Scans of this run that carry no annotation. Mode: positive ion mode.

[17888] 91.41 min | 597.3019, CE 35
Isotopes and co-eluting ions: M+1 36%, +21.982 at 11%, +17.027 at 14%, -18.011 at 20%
(582.5649, 16) (579.3737, 59) (578.5560, 54) (569.2955, 3) (567.3752, 19) (565.1013, 34) (553.5458, 4) (517.4807, 7) (499.2572, 13) (471.1323, 17) (391.4800, 22) (353.6796, 6) (337.8229, 21) (337.2100, 100) (284.3559, 4) (264.0845, 4)

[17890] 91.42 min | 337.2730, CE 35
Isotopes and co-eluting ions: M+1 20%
(319.3452, 40) (279.2961, 24) (263.2043, 34) (261.1944, 100) (245.2734, 9) (243.1731, 29) (187.0472, 3) (179.0525, 4) (177.0464, 3) (165.1046, 5) (163.0271, 4)

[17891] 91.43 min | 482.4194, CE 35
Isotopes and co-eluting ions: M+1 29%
(465.2377, 18) (424.1705, 80) (423.3085, 75) (354.3222, 21) (353.3290, 60) (340.2029, 27) (339.2142, 44) (326.2034, 20) (325.1874, 80) (303.3683, 19) (298.3166, 36) (297.1570, 71) (283.1922, 100) (269.2211, 45) (255.2818, 54) (251.1750, 16) (247.0774, 16) (241.1274, 33) (227.1431, 27) (177.9543, 20) (177.1143, 16) (156.8578, 25)

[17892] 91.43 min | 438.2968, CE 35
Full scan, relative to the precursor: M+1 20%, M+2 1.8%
(422.3199, 100) (421.3167, 78) (397.0748, 24) (285.1638, 20)

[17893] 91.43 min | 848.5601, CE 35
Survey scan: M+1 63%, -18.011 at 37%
(830.5450, 49) (829.7830, 84) (814.1108, 10) (812.6366, 52) (796.5672, 13) (794.4158, 20) (792.2603, 11) (776.4940, 28) (748.5172, 45) (730.5168, 100) (714.5434, 5) (712.6220, 59) (707.7027, 10) (690.4373, 89) (665.7254, 7) (650.9168, 27) (605.3054, 26) (590.3470, 11) (548.6811, 23)

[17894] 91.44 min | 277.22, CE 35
(259.2770, 100) (241.2494, 90) (235.1807, 42) (231.2053, 40) (221.1026, 61) (217.2475, 15) (215.2628, 10) (207.1088, 23) (203.0949, 10) (195.1530, 24) (189.0020, 14) (185.2075, 11) (177.1732, 25) (175.0644, 33) (171.1795, 14) (163.1134, 38) (161.0530, 33) (148.9692, 58) (146.9260, 12) (137.0911, 12) (135.1025, 33) (121.0103, 11)

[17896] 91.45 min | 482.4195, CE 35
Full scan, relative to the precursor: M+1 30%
(464.8367, 28) (423.2723, 69) (367.3167, 28) (340.4077, 19) (333.1906, 15) (326.1436, 54) (325.2266, 49) (322.2896, 56) (321.3030, 100) (312.2931, 25) (303.1191, 34) (298.1957, 26) (284.1178, 40) (283.1260, 55) (270.2059, 26) (269.2589, 40) (265.2705, 18) (255.0082, 51) (228.2510, 19) (227.0995, 27) (177.1491, 48) (167.2106, 21)

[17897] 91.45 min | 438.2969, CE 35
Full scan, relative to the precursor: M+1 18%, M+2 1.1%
(422.3271, 100) (421.1968, 28) (397.2287, 38) (286.2510, 5) (284.2987, 3)

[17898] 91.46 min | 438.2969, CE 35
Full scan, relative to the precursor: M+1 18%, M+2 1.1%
(421.3330, 86) (420.3332, 100) (284.3218, 26) (266.2812, 4)

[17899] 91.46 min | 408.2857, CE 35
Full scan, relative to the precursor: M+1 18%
(389.8487, 49) (366.8551, 14) (362.1584, 21) (359.2856, 24) (351.1560, 21) (342.9068, 100) (309.0723, 96) (250.9037, 65) (249.2138, 17) (209.0597, 21) (172.9810, 25) (146.9536, 22)

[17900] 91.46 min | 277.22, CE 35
(259.2830, 100) (241.2598, 71) (235.2353, 38) (231.0718, 20) (221.1555, 37) (217.2150, 27) (213.0661, 17) (207.1567, 29) (203.1422, 14) (195.1096, 24) (189.0388, 15) (185.1097, 12) (181.1483, 27) (179.0463, 14) (175.1149, 25) (165.0828, 10) (163.0517, 17) (161.1043, 14) (157.1891, 10) (149.1010, 40) (135.1363, 33) (120.9575, 15)

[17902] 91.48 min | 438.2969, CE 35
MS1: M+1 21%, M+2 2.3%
(422.3275, 100) (421.6778, 91) (399.2766, 4) (397.1452, 80) (380.2444, 4) (285.3025, 6) (284.2682, 6)

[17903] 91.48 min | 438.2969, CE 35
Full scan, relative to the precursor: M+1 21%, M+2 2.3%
(421.3163, 100) (420.2957, 74) (396.2299, 4) (284.3070, 27)

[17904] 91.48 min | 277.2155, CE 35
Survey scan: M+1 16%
(259.1281, 100) (241.2908, 65) (235.0541, 35) (231.2083, 44) (220.9870, 19) (217.1811, 19) (207.2315, 44) (199.0238, 9) (195.1078, 14) (185.2092, 14) (181.1446, 27) (179.0227, 30) (171.1508, 9) (165.0780, 12) (163.1751, 36) (161.1733, 33) (149.0862, 66) (145.0919, 23) (135.0855, 29) (121.0198, 15) (119.1550, 14) (106.9913, 10)

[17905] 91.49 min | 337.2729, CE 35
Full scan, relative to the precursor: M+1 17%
(321.3671, 3) (320.3042, 58) (296.2520, 4) (280.2651, 29) (279.1070, 4) (263.2843, 5) (262.3128, 100) (261.2587, 27) (246.2273, 20) (244.1602, 27) (243.0942, 5) (207.2208, 5) (178.0790, 3) (143.1504, 3)

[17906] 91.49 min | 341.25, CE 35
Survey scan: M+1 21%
(323.2724, 100) (305.3169, 10)

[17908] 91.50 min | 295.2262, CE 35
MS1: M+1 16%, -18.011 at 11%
(277.2264, 100)

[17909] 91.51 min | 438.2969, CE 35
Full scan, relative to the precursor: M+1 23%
(421.3546, 100) (420.3618, 53) (396.1707, 4)

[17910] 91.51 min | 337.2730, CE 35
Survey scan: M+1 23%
(320.3552, 59) (280.2212, 14) (264.2217, 49) (263.2807, 7) (262.3283, 100) (244.2176, 44) (243.2524, 8) (208.8987, 5) (190.1350, 4) (163.1741, 4) (154.8241, 3) (140.8743, 3) (122.1595, 3)

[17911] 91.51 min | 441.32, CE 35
(424.3708, 3) (423.3146, 100) (422.2453, 82) (420.2871, 4) (398.3183, 16) (397.3418, 19) (352.2795, 3) (269.0230, 4) (180.1121, 4)

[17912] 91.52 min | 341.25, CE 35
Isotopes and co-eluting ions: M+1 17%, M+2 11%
(323.3475, 100) (305.1506, 5) (169.0816, 3)

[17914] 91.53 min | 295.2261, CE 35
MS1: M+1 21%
(277.2640, 100)

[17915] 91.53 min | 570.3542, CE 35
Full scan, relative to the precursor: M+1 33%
(552.4348, 100) (184.1166, 11)

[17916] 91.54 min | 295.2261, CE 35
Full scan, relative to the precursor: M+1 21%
(279.2268, 100) (239.1823, 5)

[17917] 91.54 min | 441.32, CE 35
(423.2319, 60) (422.2322, 100) (398.2755, 15) (397.1679, 14)

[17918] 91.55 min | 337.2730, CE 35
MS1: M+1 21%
(320.3348, 59) (280.2988, 27) (279.0711, 6) (264.2604, 47) (263.2835, 9) (262.3182, 100) (249.8642, 6) (246.1821, 14) (245.2975, 5) (193.0128, 3) (184.1556, 3) (179.9550, 5) (176.7837, 6) (166.0864, 8) (163.1889, 4) (150.0474, 3) (122.9849, 4)

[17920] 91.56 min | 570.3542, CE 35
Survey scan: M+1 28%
(552.4758, 100) (184.0296, 10)

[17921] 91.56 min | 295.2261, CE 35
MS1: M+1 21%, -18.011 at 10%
(277.1801, 100)

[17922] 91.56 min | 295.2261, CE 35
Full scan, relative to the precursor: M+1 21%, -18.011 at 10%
(279.1697, 100) (261.0953, 3) (239.2068, 6)

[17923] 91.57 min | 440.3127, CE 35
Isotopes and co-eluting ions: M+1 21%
(423.1944, 47) (422.2469, 100) (398.2707, 15) (397.1980, 28) (286.3421, 5)

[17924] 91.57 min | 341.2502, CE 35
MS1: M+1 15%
(323.3368, 100) (172.9708, 3)

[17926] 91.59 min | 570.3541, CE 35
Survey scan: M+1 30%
(552.4885, 100) (184.0433, 12)

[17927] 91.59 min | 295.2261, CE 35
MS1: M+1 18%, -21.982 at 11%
(279.1620, 100) (239.1003, 5) (197.1260, 3)

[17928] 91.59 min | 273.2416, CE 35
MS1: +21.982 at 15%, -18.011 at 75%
(255.2888, 100) (242.0978, 8) (217.0637, 9) (213.0923, 10) (173.1814, 13)

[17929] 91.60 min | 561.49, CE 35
(544.0795, 8) (543.3586, 100) (525.5809, 51) (507.6006, 15) (477.5133, 16) (463.6876, 11) (449.5372, 19) (437.4904, 10) (431.2355, 20) (419.4496, 18) (413.2368, 4) (405.4892, 7) (353.1686, 8) (329.3195, 8) (321.3649, 10) (305.3817, 6) (279.1213, 4) (277.3184, 4) (263.1390, 4) (221.1995, 6) (201.0733, 6) (192.9571, 5)

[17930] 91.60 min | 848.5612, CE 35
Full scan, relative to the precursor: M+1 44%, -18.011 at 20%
(832.2136, 9) (831.5871, 100) (830.5092, 54) (813.3644, 18) (812.5140, 12) (795.6779, 33) (753.7499, 8) (691.5896, 30) (690.5132, 50) (553.3650, 23) (446.3886, 18) (396.9520, 14) (258.1198, 5)

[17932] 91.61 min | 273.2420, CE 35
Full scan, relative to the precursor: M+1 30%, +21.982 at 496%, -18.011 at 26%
(255.9291, 14) (255.2693, 100) (242.1898, 4) (199.2027, 6) (167.1255, 3) (161.0039, 9) (159.0906, 23) (138.9632, 4) (134.9905, 6) (81.0710, 5)

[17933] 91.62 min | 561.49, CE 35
(543.4683, 100) (525.5762, 22) (463.5063, 16) (459.7451, 5) (449.3082, 22) (445.5039, 11) (435.4147, 9) (433.4283, 4) (431.5162, 25) (423.2145, 7) (419.3896, 9) (417.7152, 10) (413.1970, 7) (403.3950, 7) (393.3494, 8) (391.4223, 6) (359.1105, 6) (351.3727, 5) (329.3160, 3) (313.3824, 3) (273.1739, 4) (265.1973, 6)

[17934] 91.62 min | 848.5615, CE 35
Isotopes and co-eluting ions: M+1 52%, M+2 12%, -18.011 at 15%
(831.5418, 58) (830.5993, 100) (822.2910, 11) (813.5991, 82) (812.4160, 29) (795.6390, 43) (794.7619, 29) (755.4789, 26) (748.4050, 19) (731.7136, 29) (691.9520, 15) (690.7189, 68) (673.5197, 12) (625.9454, 10) (447.2701, 24) (422.3726, 13)

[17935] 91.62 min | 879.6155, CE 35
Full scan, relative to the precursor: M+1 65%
(843.2444, 21) (586.3134, 93) (440.4269, 100)

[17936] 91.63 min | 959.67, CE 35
(679.6791, 100) (393.4409, 75)

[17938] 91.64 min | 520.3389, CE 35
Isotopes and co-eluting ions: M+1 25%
(502.4329, 100) (184.0938, 17)

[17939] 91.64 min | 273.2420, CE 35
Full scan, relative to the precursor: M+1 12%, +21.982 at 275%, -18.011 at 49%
(255.1080, 100) (244.9575, 5) (199.0728, 8) (175.2831, 8) (133.1852, 11)

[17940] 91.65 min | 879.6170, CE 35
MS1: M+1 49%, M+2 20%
(835.5992, 34) (764.7967, 21) (719.5291, 35) (440.4061, 100)

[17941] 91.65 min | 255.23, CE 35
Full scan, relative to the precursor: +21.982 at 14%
(237.1401, 100) (219.1244, 17) (199.0127, 5) (185.0400, 8) (170.9931, 4) (156.9896, 7)

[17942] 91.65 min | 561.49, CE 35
(543.6105, 100) (525.6494, 51) (519.7863, 4) (515.4055, 4) (507.8148, 7) (496.2648, 7) (477.5038, 11) (463.5162, 12) (449.4039, 8) (433.4136, 7) (431.3269, 14) (419.2901, 7) (417.4778, 15) (405.4387, 30) (399.4139, 6) (391.3746, 13) (347.0236, 5) (319.3077, 5) (315.3935, 8) (243.2865, 7) (223.2198, 4) (172.9081, 4)

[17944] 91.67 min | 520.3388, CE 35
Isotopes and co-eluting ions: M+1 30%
(502.4529, 100) (183.8844, 9)

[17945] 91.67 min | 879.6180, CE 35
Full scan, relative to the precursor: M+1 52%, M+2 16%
(856.8201, 37) (823.3395, 43) (652.4500, 22) (631.5717, 17) (562.9363, 49) (485.2963, 65) (440.4960, 100) (439.8462, 70)

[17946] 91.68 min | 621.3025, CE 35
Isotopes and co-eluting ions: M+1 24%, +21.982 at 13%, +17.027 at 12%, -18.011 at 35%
(603.3994, 80) (602.6358, 5) (594.4359, 10) (585.8716, 7) (584.3887, 16) (565.3373, 100) (547.4600, 18) (529.4434, 6) (413.2995, 3) (333.8984, 21) (325.3687, 19) (284.2168, 34) (282.7762, 9) (260.7512, 9) (178.9400, 16)

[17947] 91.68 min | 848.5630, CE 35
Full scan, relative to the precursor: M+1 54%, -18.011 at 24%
(831.5308, 22) (830.4020, 100) (813.7134, 54) (812.2285, 10) (795.6550, 9) (794.6636, 5) (691.3792, 16) (587.7697, 11) (537.4529, 7) (532.8133, 13) (417.9003, 28)

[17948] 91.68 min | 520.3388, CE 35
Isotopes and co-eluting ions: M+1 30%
(503.4417, 100) (502.2928, 34) (485.5162, 7) (338.3750, 5) (185.1485, 12) (184.1079, 16)

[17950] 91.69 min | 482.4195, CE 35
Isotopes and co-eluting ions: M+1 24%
(464.3087, 28) (451.4384, 18) (433.1259, 38) (423.2177, 100) (336.2958, 19) (325.2664, 75) (321.3061, 90) (311.2912, 71) (303.3571, 71) (297.2861, 92) (283.1832, 61) (269.1990, 40) (255.0957, 38) (251.2694, 28) (241.2184, 52) (227.1440, 27) (223.0460, 24) (204.9706, 18) (191.2397, 40) (153.0861, 25) (143.0865, 33) (139.0983, 18)

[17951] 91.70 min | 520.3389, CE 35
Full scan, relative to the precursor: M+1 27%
(502.4562, 100) (183.9525, 15)

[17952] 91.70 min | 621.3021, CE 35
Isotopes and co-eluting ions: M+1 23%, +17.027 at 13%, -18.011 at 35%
(603.0493, 100) (565.4263, 9) (543.0886, 12) (533.5512, 76) (454.3595, 7) (353.0667, 10) (334.2850, 21) (327.1513, 20) (325.3007, 71) (284.0588, 40)

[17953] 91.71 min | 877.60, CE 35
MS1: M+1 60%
(859.1943, 100) (841.8806, 27) (815.4334, 18) (777.2335, 20) (770.0694, 42) (622.9736, 31) (617.8856, 7) (515.9765, 3) (471.4627, 16) (440.4412, 14) (438.2960, 48) (425.2550, 4) (383.0779, 38)

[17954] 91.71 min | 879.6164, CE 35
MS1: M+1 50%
(836.2982, 74) (799.7753, 43) (739.7137, 9) (640.4804, 56) (445.8367, 100)

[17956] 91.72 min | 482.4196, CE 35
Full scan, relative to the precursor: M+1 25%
(465.4717, 26) (423.2639, 100) (415.3955, 14) (381.3175, 15) (367.2399, 26) (353.2778, 20) (339.2181, 43) (325.2056, 66) (321.3844, 98) (311.1770, 53) (297.2471, 72) (283.3153, 36) (268.9602, 27) (255.1399, 58) (241.0810, 41) (237.0593, 20) (223.1167, 24) (207.1526, 14) (191.1367, 21) (163.1896, 23) (156.8743, 17) (139.1501, 16)

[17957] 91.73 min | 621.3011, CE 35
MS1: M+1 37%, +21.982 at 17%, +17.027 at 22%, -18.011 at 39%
(603.4794, 58) (602.3997, 7) (585.4777, 26) (565.4074, 48) (533.2577, 3) (523.4152, 8) (509.3536, 6) (507.2587, 4) (401.1709, 10) (361.3716, 100) (359.3319, 4) (349.2176, 27) (320.2904, 5) (317.3353, 8) (312.7591, 9) (287.1331, 5) (283.8732, 9) (272.8461, 5) (233.1537, 12)

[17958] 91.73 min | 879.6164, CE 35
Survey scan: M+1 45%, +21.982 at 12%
(844.4505, 18) (833.4039, 27) (821.5479, 9) (818.8215, 42) (623.6565, 72) (551.3518, 35) (441.2814, 23) (440.2488, 100) (422.4879, 57) (421.7259, 23)

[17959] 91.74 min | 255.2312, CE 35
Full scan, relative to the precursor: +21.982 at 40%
(237.2050, 100) (219.2587, 20) (185.0427, 6) (171.0170, 5) (149.0540, 3)

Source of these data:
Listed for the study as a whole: food metagenome, blank sample
MS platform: LTQ-FT (Thermo Fisher Scientific)
Run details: food: Pork hum; organism: food metagenome
Study: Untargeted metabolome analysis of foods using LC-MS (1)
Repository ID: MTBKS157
